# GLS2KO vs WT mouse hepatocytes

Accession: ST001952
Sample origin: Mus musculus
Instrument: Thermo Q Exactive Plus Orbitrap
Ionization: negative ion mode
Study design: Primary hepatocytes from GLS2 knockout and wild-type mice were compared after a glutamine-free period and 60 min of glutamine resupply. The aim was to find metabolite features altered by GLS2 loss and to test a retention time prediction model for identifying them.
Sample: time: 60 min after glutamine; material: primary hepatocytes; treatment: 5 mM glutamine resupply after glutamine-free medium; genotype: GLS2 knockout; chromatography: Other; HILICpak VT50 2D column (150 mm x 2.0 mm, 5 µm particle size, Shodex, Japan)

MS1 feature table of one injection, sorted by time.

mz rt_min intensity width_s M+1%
127.0519 30.11 1.5e5 5 -
72.9931 30.16 1.0e5 17 -
91.0037 30.17 3.0e5 88 3
87.0088 30.17 8.1e4 39 -
68.0142 30.17 7.6e4 9 -
115.0037 30.17 5.5e4 6 -
116.0354 30.22 9.3e4 8 -
65.0145 30.25 7.0e4 6 -
115.0037 30.28 1.0e5 12 -
72.9932 30.28 8.7e4 4 -
116.0255 30.28 7.3e4 12 -
126.9250 30.28 5.2e4 4 -
127.0521 30.31 5.9e4 4 -
65.0145 30.32 7.4e4 24 -
126.8848 30.41 5.7e4 6 -
126.9246 30.44 6.0e4 4 -
175.0805 30.49 6.9e4 517 -
126.8853 30.49 5.4e4 7 -
242.0647 30.50 1.8e5 154 -
72.9931 30.50 1.1e5 24 -
116.0354 30.50 1.1e5 24 -
98.0248 30.50 7.1e4 139 -
127.0514 30.58 2.7e5 5 -
75.0751 30.58 5.1e4 5 -
126.7596 30.63 1.4e5 5 -
134.0472 30.69 1.7e5 62 -
126.7588 30.73 2.3e5 4 -
116.0255 30.75 8.1e4 47 -
127.0508 30.81 3.0e5 4 -
75.0750 30.81 5.6e4 4 -
126.7588 30.82 2.5e5 4 -
65.0145 30.84 7.2e4 10 -
68.0142 30.85 7.3e4 7 -
126.7597 30.88 5.5e4 4 -
310.0522 30.90 8.5e4 134 -
126.8848 30.90 5.2e4 5 -
126.9253 30.91 5.2e4 5 -
83.0251 30.94 2.5e5 88 -
72.9931 30.94 1.1e5 22 -
127.0148 30.94 9.8e4 152 -
65.0145 30.94 7.2e4 9 -
126.0310 30.96 1.7e5 384 6
102.0197 30.96 6.2e4 59 -
126.9245 30.96 5.2e4 4 -
126.8850 30.96 5.0e4 4 -
127.0512 31.02 1.8e5 7 -
318.7376 31.03 3.3e5 109 -
74.9423 31.03 5.1e4 7 -
126.7588 31.05 2.6e5 7 -
127.0521 31.05 7.2e4 5 -
72.9931 31.12 1.2e5 60 -
76.0121 31.12 1.2e5 24 -
65.0145 31.12 6.9e4 13 -
126.7587 31.15 1.9e5 5 -
127.0509 31.15 1.8e5 5 -
142.9962 31.26 2.9e5 134 -
127.0508 31.26 1.8e5 4 -
126.7588 31.26 1.8e5 6 -
234.8986 31.26 1.4e5 178 -
116.0354 31.26 1.2e5 86 -
170.0435 31.26 8.0e4 146 -
65.0144 31.26 7.0e4 4 -
134.0472 31.27 1.4e5 56 -
204.9667 31.27 4.9e4 56 -
127.0512 31.33 1.5e5 5 -
65.0145 31.33 6.2e4 14 -
126.8851 31.42 5.0e4 11 -
126.9251 31.44 5.3e4 7 -
116.0255 31.45 7.5e4 62 -
83.0251 31.47 2.1e5 40 -
126.7588 31.47 1.8e5 5 -
126.9256 31.47 5.6e4 6 -
126.8852 31.48 7.2e4 3 -
126.7597 31.51 6.0e4 6 -
127.0513 31.58 1.7e5 10 -
65.0145 31.58 5.8e4 12 -
126.7589 31.62 2.2e5 4 -
172.0980 31.62 1.0e5 85 -
68.0142 31.62 6.6e4 6 -
74.9423 31.62 5.3e4 6 -
102.0197 31.68 6.1e4 53 -
65.0145 31.75 5.5e4 9 -
126.7597 31.76 7.3e4 6 -
96.9696 31.76 7.1e4 126 -
180.9731 31.78 5.6e4 129 -
173.0068 31.81 1.6e5 107 -
248.9605 31.81 1.2e5 116 -
316.9482 31.81 7.1e4 100 -
127.0148 31.84 1.1e5 53 -
68.0142 31.84 6.0e4 19 -
127.0510 31.92 1.2e5 5 -
126.9254 31.98 5.3e4 4 -
65.0145 31.98 5.2e4 12 -
633.1291 32.10 3.7e5 9 17
655.1110 32.10 1.2e5 10 25
306.0767 32.10 1.0e5 7 11
111.0088 32.12 1.3e5 4 -
192.9810 32.12 4.9e4 6 -
100.9461 32.18 3.3e5 46 -
72.9931 32.18 1.1e5 25 -
119.0350 32.18 9.0e4 156 6
126.7596 32.18 7.7e4 4 -
127.0519 32.18 6.7e4 5 -
127.0511 32.25 1.7e5 6 -
108.0204 32.25 9.0e4 25 -
68.0142 32.25 6.2e4 11 -
102.0197 32.26 5.4e4 19 -
92.0255 32.28 3.5e5 25 -
83.0251 32.28 2.0e5 170 -
87.0088 32.28 1.1e5 134 -
211.8827 32.31 6.4e4 102 -
116.0354 32.32 1.3e5 25 -
234.8986 32.32 1.2e5 177 -
103.0401 32.32 1.0e5 37 -
310.0522 32.32 8.0e4 134 -
170.0435 32.32 5.2e4 181 -
127.0148 32.38 1.2e5 25 -
126.7589 32.42 1.7e5 4 -
76.0122 32.51 9.1e4 5 -
92.0254 32.57 3.6e5 122 -
87.0088 32.57 1.0e5 12 -
134.0472 32.59 1.6e5 37 -
127.0148 32.59 1.2e5 12 -
126.7597 32.60 5.2e4 12 -
116.0353 32.63 1.2e5 12 -
72.9931 32.63 1.1e5 12 -
68.0142 32.63 6.3e4 24 -
127.0511 32.68 1.5e5 5 -
106.0411 32.68 8.2e4 12 -
242.9435 32.71 1.4e5 260 -
76.0122 32.71 8.8e4 5 -
108.0204 32.71 8.4e4 133 -
103.0401 32.72 1.1e5 144 -
106.0411 32.78 9.1e4 28 -
310.9312 32.80 6.6e4 180 -
68.0142 32.80 5.4e4 9 -
126.7587 32.83 1.6e5 5 -
629.1376 32.88 5.1e4 9 21
102.0561 32.93 3.0e5 217 -
116.0255 32.93 6.6e4 32 -
68.0142 32.93 5.3e4 6 -
126.7591 33.00 8.2e4 6 -
127.0519 33.00 5.9e4 6 -
142.9962 33.08 3.1e5 390 -
91.0037 33.08 2.9e5 85 3
69.0094 33.08 1.9e5 128 -
134.0472 33.08 1.5e5 103 -
116.0354 33.08 1.4e5 28 -
72.9931 33.08 1.4e5 28 -
87.0088 33.08 1.3e5 354 -
102.0197 33.08 8.1e4 69 -
98.0248 33.08 6.8e4 86 -
172.9105 33.08 5.2e4 117 -
248.9605 33.10 1.2e5 177 -
127.0514 33.10 7.3e4 4 -
68.0142 33.10 5.7e4 20 -
126.7596 33.11 6.8e4 7 -
127.0509 33.14 1.1e5 15 -
316.9482 33.17 7.8e4 176 -
318.7376 33.19 1.6e5 176 -
68.0142 33.41 5.5e4 9 -
126.7587 33.52 1.4e5 6 -
119.0350 33.52 7.9e4 89 -
98.0248 33.52 6.2e4 42 -
68.0142 33.52 5.2e4 42 -
76.0121 33.53 8.7e4 5 -
106.0411 33.53 7.9e4 126 -
116.0354 33.62 1.3e5 75 -
116.0255 33.62 5.8e4 49 -
91.0037 33.64 2.8e5 56 -
72.9931 33.64 1.2e5 75 -
102.0197 33.64 6.2e4 14 -
127.0509 33.68 1.5e5 4 -
126.7589 33.68 1.3e5 4 -
180.9733 33.70 1.0e5 170 -
128.9595 33.83 5.8e4 117 -
127.0511 33.93 1.6e5 7 -
126.7587 33.97 1.2e5 10 -
172.9580 33.97 5.7e4 234 -
126.7587 34.09 1.2e5 6 -
102.0197 34.18 6.3e4 15 -
126.7593 34.26 9.1e4 5 -
378.9189 34.26 5.7e4 178 7
102.0197 34.29 5.8e4 10 -
127.0510 34.35 1.2e5 6 -
126.7587 34.37 1.1e5 6 -
134.0472 34.45 1.3e5 7 -
102.0197 34.45 5.6e4 6 -
98.9491 34.46 2.5e5 7 -
72.9931 34.46 9.9e4 7 -
98.0248 34.46 6.0e4 32 -
100.9461 34.54 8.3e4 16 -
91.0037 34.59 2.3e5 87 -
92.0254 34.59 2.2e5 68 -
116.0354 34.59 1.2e5 276 -
72.9931 34.59 1.1e5 6 -
126.7588 34.59 9.7e4 8 -
102.0197 34.59 6.7e4 6 -
98.0247 34.65 5.0e4 5 -
72.9931 34.68 9.5e4 16 -
102.0197 34.70 6.3e4 12 -
69.0094 34.73 1.2e5 16 -
127.0511 34.76 1.1e5 5 -
127.0148 34.88 1.5e5 121 -
102.0197 34.88 5.8e4 12 6
127.0510 34.93 1.2e5 6 -
126.7587 34.93 1.1e5 8 -
69.0095 34.93 1.1e5 47 -
128.9595 34.93 5.4e4 304 -
72.9931 34.99 8.1e4 10 -
98.0248 35.04 5.3e4 10 -
83.0251 35.10 1.2e5 194 -
126.7588 35.10 7.7e4 6 -
742.0713 35.21 1.5e5 11 22
146.9612 35.29 6.4e4 427 -
127.0511 35.34 8.2e4 11 -
606.0751 35.37 1.2e5 22 20
134.0472 35.55 1.4e5 243 -
98.0248 35.57 5.3e4 94 -
127.0511 35.66 8.6e4 4 -
126.7589 35.91 5.8e4 4 -
318.7376 35.96 1.0e5 62 -
173.0068 35.99 2.4e5 960 -
126.7588 36.04 5.1e4 7 -
102.0197 36.26 5.6e4 10 -
91.0037 36.44 1.8e5 40 -
127.0509 36.44 6.7e4 7 -
102.0197 36.44 6.4e4 28 -
126.7588 36.46 8.0e4 5 -
172.9580 36.60 5.2e4 36 -
127.0510 36.80 6.0e4 4 -
565.0493 36.87 8.1e4 22 16
102.0197 36.87 5.8e4 14 -
172.9580 36.87 5.7e4 40 -
102.0197 37.08 6.1e4 26 -
127.0511 37.22 5.0e4 23 -
264.9519 37.41 8.2e4 178 -
102.0197 37.64 6.2e4 42 -
172.9580 37.81 5.5e4 41 -
127.0510 37.83 5.1e4 6 -
126.7588 38.12 6.0e4 15 -
172.9580 38.19 6.2e4 22 -
72.9931 38.21 9.6e4 33 -
102.0197 38.21 7.0e4 32 -
127.0510 38.29 7.7e4 5 -
91.0037 38.39 1.8e5 124 -
126.7587 38.54 5.5e4 12 -
92.0254 38.62 6.5e4 7 -
85.0044 38.67 3.1e5 7 -
87.0088 38.67 1.1e5 7 -
72.9931 38.67 6.5e4 7 -
172.9580 38.67 5.2e4 25 -
134.0472 38.68 1.1e5 7 -
91.0036 38.75 1.5e5 4 -
142.9962 38.81 2.0e5 19 -
85.0044 38.83 3.1e5 19 -
134.0472 38.83 1.1e5 19 -
72.9931 38.83 6.6e4 25 -
102.0197 38.83 5.8e4 30 -
126.7588 38.88 6.4e4 7 -
92.0254 38.93 6.5e4 19 -
92.0255 39.06 7.5e4 6 -
126.7588 39.09 5.5e4 12 -
85.0044 39.11 3.2e5 21 -
116.0354 39.11 1.1e5 21 -
87.0088 39.33 1.1e5 40 -
83.0251 39.33 6.9e4 15 -
172.9580 39.33 5.0e4 20 -
98.9491 39.34 1.1e5 21 -
72.9931 39.34 7.1e4 15 -
92.0255 39.34 6.6e4 15 -
426.0226 39.48 1.6e5 27 9
85.0044 39.50 3.3e5 55 -
98.9491 39.50 1.1e5 239 -
72.9931 39.50 7.4e4 31 -
92.0254 39.50 7.0e4 77 -
83.0251 39.50 6.7e4 31 -
102.0197 39.70 5.4e4 29 -
172.9580 39.91 5.0e4 20 -
127.0509 39.99 6.9e4 3 -
126.7587 39.99 5.6e4 16 -
91.0037 40.01 1.8e5 105 -
102.0197 40.01 5.6e4 14 -
87.0088 40.10 1.0e5 77 -
72.9931 40.11 6.2e4 46 -
102.0197 40.11 5.7e4 34 -
127.0510 40.21 6.4e4 19 -
126.7587 40.21 5.6e4 4 -
102.0561 40.53 1.8e5 88 -
172.9580 40.53 5.5e4 189 -
72.9931 40.75 5.4e4 11 -
127.0509 40.76 5.0e4 11 -
127.0510 40.97 5.7e4 10 -
126.7587 40.97 5.7e4 26 -
72.9931 41.57 6.1e4 64 -
126.7589 41.67 6.0e4 7 -
83.0251 41.75 7.0e4 208 -
102.0561 41.93 1.8e5 151 -
127.0510 41.95 5.9e4 6 -
126.7587 41.95 5.0e4 6 -
85.0044 42.25 3.3e5 184 -
142.9962 42.25 2.3e5 554 -
127.0148 42.25 2.1e5 507 -
134.0472 42.25 1.3e5 512 -
87.0088 42.25 1.2e5 251 3
72.9931 42.25 7.0e4 87 -
92.0254 42.25 6.8e4 162 -
102.0197 42.25 6.6e4 111 -
91.0037 42.27 2.0e5 170 -
127.0509 42.56 6.0e4 8 -
126.7587 42.99 6.1e4 10 -
102.0197 43.01 5.5e4 45 -
102.0197 43.30 5.5e4 6 -
102.0197 43.50 5.7e4 20 -
127.0511 44.05 6.8e4 10 -
127.0148 44.10 2.1e5 89 -
196.9106 44.10 7.8e4 616 -
102.0197 44.10 6.0e4 34 -
90.0278 44.10 5.8e4 56 -
172.9579 44.10 5.6e4 16 -
146.9612 44.10 5.2e4 451 -
72.9931 44.27 6.2e4 49 -
127.0511 44.50 7.6e4 7 -
126.7592 44.51 7.4e4 4 -
102.0197 44.51 6.0e4 9 -
194.8925 44.58 3.6e5 550 -
102.0197 44.58 6.2e4 34 -
126.7587 44.75 5.7e4 8 -
102.0197 45.25 5.5e4 49 -
127.0510 45.72 5.3e4 13 -
126.7589 45.83 5.8e4 5 -
127.0510 46.03 5.3e4 9 -
126.7587 46.10 6.0e4 4 -
127.0510 46.20 6.1e4 8 -
126.7587 46.20 5.4e4 9 -
72.9931 46.51 5.9e4 154 -
102.0197 46.54 5.7e4 43 -
127.0510 46.58 5.2e4 13 -
127.0511 46.75 5.9e4 5 -
126.7588 46.98 5.0e4 10 -
102.0197 47.33 5.4e4 45 -
85.0044 47.58 3.0e5 6 -
76.0121 47.61 4.9e4 7 -
127.0509 47.63 6.3e4 16 -
126.7587 47.65 5.7e4 15 -
126.7588 47.75 6.7e4 8 -
172.9580 48.18 5.6e4 13 -
159.9864 48.22 5.2e4 112 -
211.8827 48.24 5.8e4 130 -
72.9931 48.26 6.1e4 38 -
172.9579 48.27 1.5e5 6 -
208.9346 48.31 1.1e5 5 -
134.9755 48.31 5.1e4 13 -
224.8036 48.32 1.8e5 10 -
226.8015 48.32 1.0e5 9 -
198.9364 48.32 4.9e4 15 -
309.1711 48.39 2.0e5 9 15
160.8421 48.39 8.6e4 10 -
162.8392 48.39 8.3e4 10 -
116.9287 48.39 7.7e4 6 -
339.2334 48.39 7.2e4 7 23
215.9368 48.39 6.1e4 12 -
257.8192 48.39 5.5e4 7 -
208.1093 48.41 7.1e4 9 14
227.0926 48.41 6.1e4 8 -
255.8221 48.41 5.3e4 7 -
207.1392 48.42 3.5e5 8 12
318.7377 48.42 2.8e5 17 -
126.7591 48.42 2.6e5 6 -
242.1763 48.42 2.2e5 9 12
199.8051 48.42 2.0e5 14 -
253.1446 48.42 1.5e5 9 14
250.1449 48.42 1.0e5 10 13
147.0663 48.42 1.0e5 12 -
173.0820 48.42 8.4e4 10 -
126.9251 48.42 8.0e4 9 -
126.8843 48.42 5.8e4 7 -
225.1498 48.42 5.2e4 10 -
195.8110 48.44 3.2e5 14 -
127.0148 48.44 2.9e5 239 -
87.0088 48.44 2.2e5 34 -
265.1081 48.44 1.7e5 6 13
191.0199 48.44 1.6e5 8 7
72.9932 48.44 1.5e5 11 -
233.1548 48.44 1.5e5 12 16
102.0197 48.44 1.1e5 19 -
187.0977 48.44 1.0e5 11 -
239.1290 48.44 9.9e4 10 18
164.1082 48.44 9.8e4 7 8
129.0193 48.44 9.2e4 55 -
103.0401 48.44 8.9e4 28 -
145.0507 48.44 8.5e4 18 -
127.0763 48.44 8.0e4 10 8
255.0875 48.44 7.3e4 8 15
165.0194 48.44 6.8e4 16 -
267.0874 48.44 6.7e4 10 -
170.0436 48.44 5.9e4 10 -
371.1442 48.44 5.7e4 15 16
126.9256 48.44 5.6e4 4 -
131.0349 48.44 5.5e4 22 -
